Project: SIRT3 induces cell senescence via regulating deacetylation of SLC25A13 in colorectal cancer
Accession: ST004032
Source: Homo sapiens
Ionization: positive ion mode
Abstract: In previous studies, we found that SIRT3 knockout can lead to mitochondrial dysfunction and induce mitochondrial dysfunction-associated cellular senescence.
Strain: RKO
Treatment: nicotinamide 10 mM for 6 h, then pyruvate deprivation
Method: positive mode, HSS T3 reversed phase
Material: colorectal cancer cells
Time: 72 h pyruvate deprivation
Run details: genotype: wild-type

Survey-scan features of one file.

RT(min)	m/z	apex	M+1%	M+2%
8.08	119.0726	2.1e6	-	-
8.08	221.1688	2.0e6	-	-
8.08	105.0698	1.8e6	-	-
8.08	336.1539	1.7e6	-	-
8.08	328.1373	1.5e6	-	-
8.08	304.1310	1.4e6	-	-
8.08	215.0476	1.3e6	-	-
8.08	144.0802	1.3e6	-	-
8.08	344.1798	1.2e6	-	-
8.08	281.1479	1.2e6	-	-
8.08	108.0524	1.2e6	-	-
8.08	246.1438	1.1e6	-	-
8.08	449.2219	1.0e6	-	-
8.08	348.6855	8.9e5	-	-
8.09	585.3718	4.0e6	34	-
8.09	192.1375	2.8e6	-	-
8.09	283.1209	2.2e6	-	-
8.09	293.1150	2.2e6	-	-
8.09	249.1257	2.1e6	-	-
8.09	263.9339	2.1e6	-	-
8.09	358.1953	1.9e6	-	-
8.09	362.7571	1.5e6	-	-
8.09	305.1694	1.3e6	-	-
8.09	260.1593	1.3e6	-	-
8.09	351.2417	1.2e6	-	-
8.09	481.1036	1.1e6	-	-
8.09	436.1365	1.1e6	-	-
8.09	138.0544	9.9e5	-	-
8.09	601.3306	8.7e5	-	-
8.11	233.1486	5.1e6	-	-
8.11	470.7203	4.7e6	58	-
8.11	203.1383	4.5e6	-	-
8.11	280.1166	3.5e6	-	-
8.11	621.3156	3.4e6	-	-
8.11	263.6831	2.5e6	-	-
8.11	621.1900	2.3e6	-	-
8.11	237.1223	2.2e6	-	-
8.11	710.2181	2.1e6	-	-
8.11	242.1740	2.1e6	-	-
8.11	258.6615	2.1e6	-	-
8.11	360.2000	2.0e6	-	-
8.11	267.0963	1.8e6	-	-
8.11	475.1478	1.8e6	-	-
8.11	346.2209	1.6e6	-	-
8.11	330.2008	1.4e6	-	-
8.11	710.3596	1.1e6	-	-
8.11	274.1748	1.0e6	-	-
8.11	333.1640	1.0e6	-	-
8.11	237.0863	9.4e5	-	-
8.11	180.1354	9.3e5	-	-
8.11	228.0857	9.0e5	-	-
8.11	130.9660	6.7e5	-	-
8.11	120.0442	6.6e5	-	-
8.11	419.1211	6.4e5	-	-
8.12	290.1878	5.0e6	64	-
8.12	189.1226	3.9e6	-	-
8.12	823.5909	3.2e6	-	-
8.12	217.1037	2.5e6	-	-
8.12	710.0741	2.1e6	-	-
8.12	594.1036	2.0e6	-	-
8.12	593.9032	2.0e6	-	-
8.12	224.0798	2.0e6	-	-
8.12	258.1689	1.9e6	-	-
8.12	434.7781	1.7e6	-	-
8.12	140.0701	1.3e6	-	-
8.12	288.9378	1.2e6	-	-
8.12	709.6437	1.1e6	-	-
8.12	552.2508	9.9e5	-	-
8.12	190.0525	9.6e5	-	-
8.12	495.2544	9.2e5	-	-
8.12	710.5031	8.1e5	-	-
8.12	169.0964	6.4e5	-	-
8.12	230.1014	3.7e5	-	-
8.14	461.2085	4.9e6	18	-
8.14	392.1467	4.7e6	-	-
8.14	618.0708	4.1e6	-	-
8.14	618.1961	3.6e6	-	-
8.14	112.0756	3.4e6	-	-
8.14	617.8203	3.1e6	-	-
8.14	275.1588	2.6e6	-	-
8.14	271.1765	2.1e6	27	-
8.14	706.5089	2.0e6	-	-
8.14	823.4242	1.9e6	-	-
8.14	275.5124	1.8e6	-	-
8.14	288.6870	1.7e6	-	-
8.14	243.1328	1.2e6	-	-
8.14	618.4472	1.2e6	-	-
8.14	315.2027	1.1e6	-	-
8.14	136.1116	9.4e5	-	-
8.14	227.1017	9.0e5	-	-
8.14	201.1226	8.3e5	-	-
8.14	593.7019	8.1e5	-	-
8.14	406.1260	7.0e5	-	-
8.14	125.0706	5.9e5	-	-
8.14	334.1591	4.7e5	-	-
8.14	81.0532	4.4e5	-	-
8.14	174.1119	4.3e5	-	-
8.14	401.2010	3.5e5	-	-
8.15	184.0961	5.1e6	-	-
8.15	146.1170	3.7e6	-	-
8.15	394.1624	2.6e6	-	-
8.15	557.7456	2.0e6	-	-
8.15	492.1376	1.7e6	-	-
8.15	221.1147	1.5e6	-	-
8.15	258.0726	1.2e6	-	-
8.15	98.0237	1.2e6	-	-
8.15	823.2557	1.1e6	-	-
8.15	758.9694	1.1e6	-	-
8.15	319.0334	9.5e5	-	-
8.15	348.1750	8.9e5	-	-
8.15	100.1122	8.8e5	-	-
8.15	366.1633	8.4e5	-	-
8.15	758.7683	8.2e5	-	-
8.15	334.1381	7.8e5	-	-
8.15	83.0494	5.1e5	-	-
8.15	124.0754	3.9e5	-	-
8.15	156.1013	3.9e5	-	-
8.15	148.9765	3.2e5	-	-
8.17	323.5263	3.6e6	53	-
8.17	343.1971	2.7e6	34	-
8.17	100.0758	2.4e6	-	-
8.17	295.1639	1.5e6	-	-
8.17	253.1171	1.1e6	-	-
8.17	238.1063	1.1e6	-	-
8.17	527.1786	9.0e5	-	-
8.17	390.1854	6.2e5	-	-
8.17	192.1011	4.7e5	-	-
8.17	276.1798	4.6e5	-	-
8.17	188.0910	4.2e5	-	-
8.17	112.0392	4.1e5	-	-
8.18	264.0928	4.6e6	20	-
8.18	239.1479	4.5e6	-	-
8.18	292.1908	3.3e6	20	-
8.18	505.1577	3.1e6	-	-
8.18	441.7860	2.3e6	60	-
8.18	292.4417	2.1e6	-	-
8.18	256.1743	1.6e6	-	-
8.18	454.2642	1.3e6	-	-
8.18	389.2515	1.2e6	57	-
8.18	267.1328	1.1e6	-	-
8.18	253.0824	1.0e6	-	-
8.18	261.1302	9.4e5	-	-
8.18	300.1541	9.0e5	-	-
8.18	261.1250	8.3e5	-	-
8.18	178.1332	7.9e5	-	-
8.18	263.0684	7.8e5	-	-
8.18	306.1104	7.4e5	-	-
8.18	583.3743	7.1e5	-	-
8.18	316.1852	4.8e5	-	-
8.18	198.0754	3.5e5	-	-
8.18	142.0494	3.2e5	-	-
8.20	286.1748	4.3e6	13	-
8.20	295.1276	3.4e6	-	-
8.20	280.1844	2.4e6	32	-
8.20	158.0806	1.6e6	-	-
8.20	402.2104	1.6e6	-	-
8.20	304.1490	1.4e6	-	-
8.20	176.0733	1.3e6	-	-
8.20	254.6408	1.0e6	-	-
8.20	289.0928	9.0e5	-	-
8.20	376.1489	8.4e5	-	-
8.20	263.1413	8.2e5	-	-
8.20	577.1783	7.7e5	-	-
8.20	281.4353	6.1e5	-	-
8.20	388.1153	5.5e5	-	-
8.20	388.9146	4.8e5	-	-
8.20	245.0581	4.6e5	-	-
8.20	365.2101	3.6e5	-	-
8.20	415.2164	3.4e5	-	-
8.21	222.1116	3.6e6	-	-
8.21	337.1378	2.8e6	-	-
8.21	176.0370	2.6e6	-	-
8.21	424.2058	2.3e6	-	-
8.21	326.2060	2.2e6	16	-
8.21	246.1261	2.1e6	-	-
8.21	599.3875	2.1e6	30	-
8.21	170.0805	2.0e6	-	-
8.21	172.1325	1.9e6	-	-
8.21	117.0564	1.3e6	-	-
8.21	304.1310	1.2e6	-	-
8.21	142.0646	9.2e5	-	-
8.21	285.0967	8.6e5	-	-
8.21	216.0859	7.5e5	-	-
8.21	189.0665	7.1e5	-	-
8.21	260.0903	6.9e5	-	-
8.21	367.1484	6.6e5	-	-
8.21	446.2369	6.4e5	-	-
8.21	314.0903	6.2e5	-	-
8.21	448.1363	6.1e5	-	-
8.21	406.1624	4.9e5	-	-
8.21	549.1835	4.6e5	-	-
8.22	132.0804	4.6e6	-	-
8.22	160.0751	3.1e6	-	-
8.22	170.0594	2.8e6	-	-
8.22	409.1851	2.7e6	-	-
8.22	328.1984	2.5e6	81	-
8.22	130.0647	2.2e6	-	-
8.22	278.1844	1.6e6	-	-
8.22	206.0938	1.5e6	-	-
8.22	262.2002	1.4e6	-	-
8.22	221.0911	1.3e6	-	-
8.22	142.0858	1.3e6	-	-
8.22	422.1207	1.2e6	-	-
8.22	510.7088	1.1e6	54	-
8.22	115.0539	9.4e5	-	-
8.22	244.1534	8.4e5	-	-
8.22	258.1120	8.2e5	-	-
8.22	491.7937	7.2e5	50	-
8.22	317.4458	4.6e5	-	-
8.22	128.0420	4.4e5	-	-
8.22	567.2631	4.0e5	-	-
8.22	473.1758	3.4e5	-	-
8.24	120.0806	4.1e6	-	-
8.24	82.0654	3.6e6	-	-
8.24	199.9871	1.7e6	-	-
8.24	171.9923	1.2e6	-	-
8.24	383.2272	1.1e6	-	-
8.24	306.6024	7.3e5	-	-
8.24	301.1747	5.8e5	-	-
8.24	242.0337	5.8e5	-	-
8.24	305.1557	4.7e5	-	-
8.24	218.1015	4.5e5	-	-
8.24	329.1480	4.3e5	-	-
8.24	174.0755	3.8e5	-	-
8.26	283.1740	1.6e6	-	-
8.26	505.2484	9.4e5	-	-
8.26	339.1536	8.3e5	-	-
8.26	274.1637	8.1e5	-	-
8.26	179.0366	7.1e5	-	-
8.26	519.1733	6.0e5	-	-
8.26	276.1332	6.0e5	-	-
8.26	328.2217	5.9e5	-	-
8.26	342.8736	5.3e5	-	-
8.26	478.1836	5.2e5	-	-
8.26	360.2112	4.5e5	-	-
8.26	307.0944	4.5e5	-	-
8.26	180.1012	4.1e5	-	-
8.26	289.0840	4.0e5	-	-
8.26	154.0856	3.7e5	-	-
8.26	123.1166	3.6e5	-	-
8.26	302.2060	3.1e5	-	-
8.27	227.1745	4.6e6	-	-
8.27	350.2053	4.4e6	32	-
8.27	335.1045	2.6e6	-	-
8.27	699.4030	1.1e6	-	-
8.27	433.2460	8.1e5	-	-
8.27	150.1272	5.6e5	-	-
8.27	338.1330	5.4e5	-	-
8.27	404.1106	5.2e5	-	-
8.27	372.2185	5.1e5	41	-
8.27	197.1278	4.4e5	-	-
8.27	288.1901	3.7e5	-	-
8.29	76.0398	3.6e6	-	-
8.29	99.0554	3.0e6	-	-
8.29	320.1592	1.5e6	-	-
8.29	113.0709	1.4e6	-	-
8.29	265.1535	1.4e6	-	-
8.29	88.0396	1.3e6	-	-
8.29	275.1412	6.0e5	-	-
8.29	334.1381	5.0e5	-	-
8.29	129.0655	4.0e5	-	-
8.29	277.0842	3.8e5	-	-
8.29	192.1376	3.2e5	-	-
8.30	245.1850	4.4e6	13	-
8.30	275.0473	2.1e6	-	-
8.30	155.1537	2.1e6	-	-
8.30	309.1432	2.0e6	-	-
8.30	344.2264	1.6e6	-	-
8.30	289.1204	1.6e6	-	-
8.30	296.0919	1.6e6	-	-
8.30	320.1228	9.7e5	-	-
8.30	346.1958	6.4e5	-	-
8.30	172.0598	6.2e5	-	-
8.30	292.1311	6.2e5	-	-
8.30	327.2000	6.1e5	-	-
8.30	323.5947	5.4e5	-	-
8.30	459.1273	4.5e5	-	-
8.30	115.0752	4.4e5	-	-
8.30	273.0981	4.0e5	-	-
8.30	236.1271	3.3e5	-	-
8.32	332.8701	2.3e6	70	-
8.32	389.1234	1.7e6	-	-
8.32	130.1587	1.2e6	-	-
8.32	233.0581	1.1e6	-	-
8.32	344.1801	9.5e5	-	-
8.32	272.1845	8.9e5	-	-
8.32	498.8019	7.3e5	-	-
8.32	385.2429	5.4e5	-	-
8.32	378.1650	3.9e5	-	-
8.32	184.0598	3.1e5	-	-
8.33	338.6855	4.0e5	-	-
8.35	464.1680	8.5e5	-	-
8.35	143.1062	3.3e5	-	-
8.37	149.0738	5.2e6	-	-
8.37	301.1180	2.8e6	-	-
8.37	261.1259	2.4e6	-	-
8.37	169.9766	1.4e6	-	-
8.37	178.0526	9.6e5	-	-
8.37	388.2524	7.1e5	-	-
8.37	262.1098	6.9e5	-	-
8.37	224.0908	6.7e5	-	-
8.37	229.0633	6.6e5	-	-
8.37	287.0684	4.7e5	-	-
8.37	169.0755	4.0e5	-	-
8.37	194.0476	4.0e5	-	-
8.37	374.2270	4.0e5	-	-
8.37	232.0807	3.7e5	-	-
8.37	332.1800	3.7e5	-	-
8.37	182.0806	3.3e5	-	-
8.38	275.1589	8.8e5	-	-
8.38	399.1259	7.1e5	-	-
8.38	249.1563	5.5e5	-	-
8.38	211.1433	4.7e5	-	-
8.38	117.1021	4.7e5	-	-
8.38	110.5217	4.6e5	-	-
8.40	457.1100	1.7e6	20	-
8.40	149.0262	8.2e5	-	-
8.40	333.1641	7.6e5	-	-
8.40	303.1901	6.1e5	-	-
8.40	278.0682	3.4e5	-	-
8.41	460.2522	1.6e6	26	-
8.41	318.1435	8.7e5	-	-
8.41	521.1350	7.7e5	-	-
8.41	713.4188	5.9e5	-	-
8.41	219.1119	5.4e5	-	-
8.41	254.1012	5.2e5	-	-
8.41	226.0701	4.9e5	-	-
8.41	432.2785	4.8e5	-	-
8.41	311.1259	3.4e5	-	-
8.43	357.2129	2.8e6	42	-
8.43	160.0962	1.6e6	-	-
8.43	295.1276	1.2e6	-	-
8.43	244.0806	1.2e6	-	-
8.43	439.0993	5.1e5	-	-
8.43	404.1105	4.3e5	-	-
8.45	449.2045	1.0e6	-	-
8.45	216.0858	6.3e5	-	-
8.46	150.0578	2.3e6	17	-
8.46	208.0630	1.6e6	-	-
8.46	167.0809	1.2e6	-	-
8.46	104.0529	1.1e6	-	-
8.46	174.0577	1.1e6	-	-
8.46	214.0499	1.0e6	-	-
8.46	133.0314	9.6e5	-	-
8.46	320.6987	8.8e5	40	-
8.46	479.1786	7.9e5	-	-
8.46	428.2025	7.9e5	-	-
8.46	769.1472	7.5e5	-	-
8.46	769.4199	7.4e5	-	-
8.46	320.9495	7.4e5	-	-
8.46	769.2383	7.0e5	-	-
8.46	309.1431	6.5e5	-	-
8.46	857.5660	6.4e5	-	-
8.46	714.3889	5.4e5	-	-
8.46	230.0448	5.1e5	-	-
8.46	779.3327	4.5e5	-	-
8.46	857.7665	4.4e5	-	-
8.46	650.8181	4.2e5	-	-
8.46	769.5123	4.0e5	-	-
8.46	124.0583	3.2e5	-	-
8.46	651.2800	3.2e5	-	-
8.48	279.1691	3.4e6	20	-
8.48	159.0646	1.8e6	-	-
8.48	714.7229	1.4e6	-	-
8.48	779.6055	1.3e6	-	-
8.48	779.5147	1.1e6	-	-
8.48	714.6394	1.1e6	74	-
8.48	714.5556	1.1e6	71	-
8.48	705.1355	1.1e6	-	-
8.48	779.4241	1.0e6	-	-
8.48	705.2191	9.4e5	-	-
8.48	650.8951	8.9e5	-	-
8.48	779.7884	8.6e5	-	-
8.48	769.3300	8.5e5	-	-
8.48	651.0489	8.2e5	-	-
8.48	659.6673	7.7e5	-	-
8.48	714.4714	7.7e5	108	-
8.48	857.4665	7.3e5	-	-
8.48	779.8791	7.0e5	-	-
8.48	650.9723	6.8e5	-	-
8.48	659.9759	6.6e5	-	-
8.48	768.9645	4.1e5	-	-
8.48	845.8614	4.0e5	56	-
8.48	206.1168	3.7e5	-	-
8.48	190.0526	3.2e5	-	-
8.48	779.9697	3.1e5	-	-
8.49	190.0889	2.4e6	-	-
8.49	420.7248	1.9e6	43	-
8.49	362.2397	1.2e6	-	-
8.49	779.6969	1.2e6	-	-
8.49	241.1084	1.0e6	-	-
8.49	659.8989	9.2e5	-	-
8.49	857.2654	8.9e5	-	-
8.49	154.1220	7.9e5	-	-
8.49	857.6661	7.0e5	-	-
8.49	659.8220	7.0e5	-	-
8.49	651.1263	6.7e5	-	-
8.49	704.9685	6.0e5	157	-
8.49	846.0613	5.5e5	-	-
8.49	335.1603	5.2e5	-	-
